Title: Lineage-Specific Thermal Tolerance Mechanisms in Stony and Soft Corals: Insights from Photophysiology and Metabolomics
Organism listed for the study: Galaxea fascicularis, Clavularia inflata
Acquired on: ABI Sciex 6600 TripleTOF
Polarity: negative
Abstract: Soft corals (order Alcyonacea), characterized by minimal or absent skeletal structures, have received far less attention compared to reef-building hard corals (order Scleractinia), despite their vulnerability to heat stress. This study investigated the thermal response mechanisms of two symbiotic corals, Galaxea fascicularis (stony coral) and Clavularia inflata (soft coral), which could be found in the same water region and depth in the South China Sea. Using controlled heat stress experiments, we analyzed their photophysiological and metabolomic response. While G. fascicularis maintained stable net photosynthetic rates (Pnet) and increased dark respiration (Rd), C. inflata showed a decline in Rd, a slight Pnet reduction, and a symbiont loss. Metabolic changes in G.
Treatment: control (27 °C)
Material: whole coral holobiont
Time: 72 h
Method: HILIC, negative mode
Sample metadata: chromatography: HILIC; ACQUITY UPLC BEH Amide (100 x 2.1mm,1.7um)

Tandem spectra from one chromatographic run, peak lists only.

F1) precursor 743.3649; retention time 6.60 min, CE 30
141.016 37
698.408 66
699.404 99
699.435 66
713.401 75
713.435 100
725.343 84

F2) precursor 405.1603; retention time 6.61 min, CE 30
59.016 24
61.989 67
96.012 22
123.053 18
127.049 12
128.035 29
137.040 10
145.091 8
145.099 4
146.104 5
153.065 26
179.044 44
184.071 53
200.042 22
240.910 25
241.072 13
245.040 10
267.108 100
285.117 14
299.085 51
304.910 4
386.944 12
387.180 8

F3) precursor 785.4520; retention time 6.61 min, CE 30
755.371 1
755.437 2
767.349 1
767.400 1
785.462 100

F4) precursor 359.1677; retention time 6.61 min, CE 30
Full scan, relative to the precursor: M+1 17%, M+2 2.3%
59.016 17
61.991 9
112.088 8
131.085 76
144.112 26
154.064 14
157.055 14
169.108 10
170.095 14
173.104 43
188.105 30
201.135 86
226.126 17
230.121 33
243.154 100
269.127 12
287.136 81
317.145 7
329.155 73

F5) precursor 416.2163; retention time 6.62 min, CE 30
129.066 4
145.101 44
158.131 5
202.122 13
216.133 8
226.119 9
300.197 10
328.242 14
372.227 100
386.203 70
386.238 11

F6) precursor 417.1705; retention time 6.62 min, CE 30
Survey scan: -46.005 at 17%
59.013 94
145.058 39
343.172 30
372.215 63
373.222 32
387.162 32
417.176 100

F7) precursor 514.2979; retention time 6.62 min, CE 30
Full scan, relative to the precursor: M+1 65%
145.095 5
470.234 9
514.301 100

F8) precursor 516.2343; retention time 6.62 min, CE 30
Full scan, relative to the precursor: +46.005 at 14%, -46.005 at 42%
352.138 62
366.146 42
498.218 25
498.231 74
516.231 100

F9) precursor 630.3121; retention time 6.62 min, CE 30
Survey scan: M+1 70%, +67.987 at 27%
586.359 11
600.289 25
630.319 100

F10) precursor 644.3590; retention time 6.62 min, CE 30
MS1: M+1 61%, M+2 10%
614.352 6
644.360 100

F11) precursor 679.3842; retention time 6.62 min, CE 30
679.374 100
679.396 18
679.416 12

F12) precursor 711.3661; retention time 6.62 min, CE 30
252.262 4
483.253 19
681.395 17
693.391 12
694.336 17
711.359 100

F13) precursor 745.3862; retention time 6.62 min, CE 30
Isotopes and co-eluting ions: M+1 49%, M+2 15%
701.343 100
701.377 62

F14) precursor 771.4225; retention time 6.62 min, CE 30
771.224 31
771.306 100
771.380 42
771.431 81
771.463 31

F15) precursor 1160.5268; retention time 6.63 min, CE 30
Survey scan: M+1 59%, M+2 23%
145.063 3
1067.609 8
1120.804 3
1160.533 100

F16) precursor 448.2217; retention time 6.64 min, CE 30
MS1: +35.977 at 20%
225.052 100
404.177 67
404.200 67

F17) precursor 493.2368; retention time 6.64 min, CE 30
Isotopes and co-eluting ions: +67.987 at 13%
59.014 15
130.064 6
164.071 19
392.879 50
463.223 43
493.244 100

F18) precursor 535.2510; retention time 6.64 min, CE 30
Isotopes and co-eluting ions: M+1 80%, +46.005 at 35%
461.212 16
491.227 100

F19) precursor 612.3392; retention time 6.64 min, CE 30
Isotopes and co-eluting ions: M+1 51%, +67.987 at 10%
520.292 40
568.360 9
594.318 20
594.339 5
612.338 100

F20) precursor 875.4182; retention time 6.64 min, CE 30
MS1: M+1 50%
787.365 1
831.379 8
875.416 100

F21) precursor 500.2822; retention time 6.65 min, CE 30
500.194 21
500.284 100

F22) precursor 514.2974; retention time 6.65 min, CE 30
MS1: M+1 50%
61.990 1
145.101 2
186.119 1
239.145 3
257.169 6
386.271 2
452.198 1
470.202 5
514.298 100

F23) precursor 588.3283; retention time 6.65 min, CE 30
187.069 1
257.163 7
300.168 4
344.191 2
354.165 10
397.175 12
415.182 11
415.211 7
430.212 11
441.202 5
459.203 11
500.282 61
526.226 6
526.266 4
544.222 86
544.255 23
544.282 10
544.310 100
558.331 6
570.260 12
570.288 16
588.335 93

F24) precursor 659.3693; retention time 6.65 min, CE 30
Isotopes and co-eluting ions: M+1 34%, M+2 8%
571.332 4
615.326 12
615.346 26
615.380 5
629.353 3
641.308 1
657.323 3
659.377 100

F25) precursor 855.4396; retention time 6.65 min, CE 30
268.037 32
659.318 100

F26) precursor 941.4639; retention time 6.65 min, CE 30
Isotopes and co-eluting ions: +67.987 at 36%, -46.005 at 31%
819.268 9
941.471 100

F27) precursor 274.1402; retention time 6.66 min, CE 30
88.038 12
127.054 100
145.099 8
158.129 48

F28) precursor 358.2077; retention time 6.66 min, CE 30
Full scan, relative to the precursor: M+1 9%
59.016 5
145.099 100
257.085 22

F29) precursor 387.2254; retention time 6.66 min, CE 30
59.014 63
128.037 14
208.019 100
253.087 65

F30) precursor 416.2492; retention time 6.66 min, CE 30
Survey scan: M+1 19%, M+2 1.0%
74.024 8
87.057 6
128.037 7
145.100 50
158.126 19
170.050 4
244.107 5
257.201 5
328.235 69
372.223 100
386.212 24

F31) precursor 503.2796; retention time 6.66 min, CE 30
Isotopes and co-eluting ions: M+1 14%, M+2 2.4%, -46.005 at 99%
429.247 29
459.248 100
459.276 7
473.267 34
503.282 93

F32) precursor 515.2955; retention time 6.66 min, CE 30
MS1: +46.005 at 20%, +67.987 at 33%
172.123 16
352.170 12
471.262 67
471.287 100

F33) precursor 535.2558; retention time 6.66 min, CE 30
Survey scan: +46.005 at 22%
275.160 41
491.230 100
535.251 57
535.261 76

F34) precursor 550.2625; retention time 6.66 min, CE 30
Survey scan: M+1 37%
532.243 7
550.260 100

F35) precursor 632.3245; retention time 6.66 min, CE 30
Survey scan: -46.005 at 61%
61.989 3
588.291 23
632.318 100

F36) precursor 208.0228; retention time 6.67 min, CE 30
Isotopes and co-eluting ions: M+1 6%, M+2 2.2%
61.990 100

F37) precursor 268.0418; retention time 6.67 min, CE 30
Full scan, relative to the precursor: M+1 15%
208.024 100

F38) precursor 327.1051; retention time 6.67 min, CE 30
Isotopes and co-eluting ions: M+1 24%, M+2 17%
59.015 18
61.989 16
109.080 16
113.009 16
120.007 11
126.022 12
126.054 14
141.005 12
168.034 27
186.028 7
186.041 14
208.012 48
208.024 100
209.022 22
238.016 40
240.034 32
265.155 17

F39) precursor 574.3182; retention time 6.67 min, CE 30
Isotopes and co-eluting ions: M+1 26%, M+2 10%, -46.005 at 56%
424.178 6
486.261 65
530.291 100
530.312 89
544.303 14
574.327 33

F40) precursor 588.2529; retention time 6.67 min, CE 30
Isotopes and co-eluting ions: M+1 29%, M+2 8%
354.172 3
415.170 5
441.208 5
459.194 3
459.203 6
459.222 6
500.282 24
526.295 2
544.211 7
544.234 22
544.260 3
544.299 41
570.236 9
570.288 5
588.251 100

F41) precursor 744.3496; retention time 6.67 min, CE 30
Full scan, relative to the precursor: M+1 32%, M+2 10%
682.315 4
700.322 27
700.351 13
700.407 11
744.353 100

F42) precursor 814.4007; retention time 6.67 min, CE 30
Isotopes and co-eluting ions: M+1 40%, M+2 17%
770.391 24
814.402 100

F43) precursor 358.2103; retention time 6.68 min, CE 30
145.100 100

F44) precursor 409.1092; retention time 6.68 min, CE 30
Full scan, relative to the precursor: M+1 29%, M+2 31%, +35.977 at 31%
59.014 26
210.016 48
224.040 100

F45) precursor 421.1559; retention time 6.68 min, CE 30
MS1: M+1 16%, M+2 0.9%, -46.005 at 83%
179.051 65
253.098 46
299.083 100
421.150 99

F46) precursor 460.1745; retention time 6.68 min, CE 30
117.927 48
129.106 100

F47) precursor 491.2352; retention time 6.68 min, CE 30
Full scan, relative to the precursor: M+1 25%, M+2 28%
99.040 4
128.037 9
186.040 100
231.092 9
231.102 28

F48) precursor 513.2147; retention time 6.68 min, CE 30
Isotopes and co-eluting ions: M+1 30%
186.043 100
469.186 20
469.283 60
483.292 40

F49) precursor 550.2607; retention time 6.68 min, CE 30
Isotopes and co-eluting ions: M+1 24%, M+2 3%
187.084 5
217.086 4
550.256 100

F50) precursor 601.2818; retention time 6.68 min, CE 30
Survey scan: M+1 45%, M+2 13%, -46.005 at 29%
495.216 94
557.250 33
557.275 100
601.286 35

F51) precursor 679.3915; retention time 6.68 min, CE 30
141.013 38
159.043 100
661.254 82
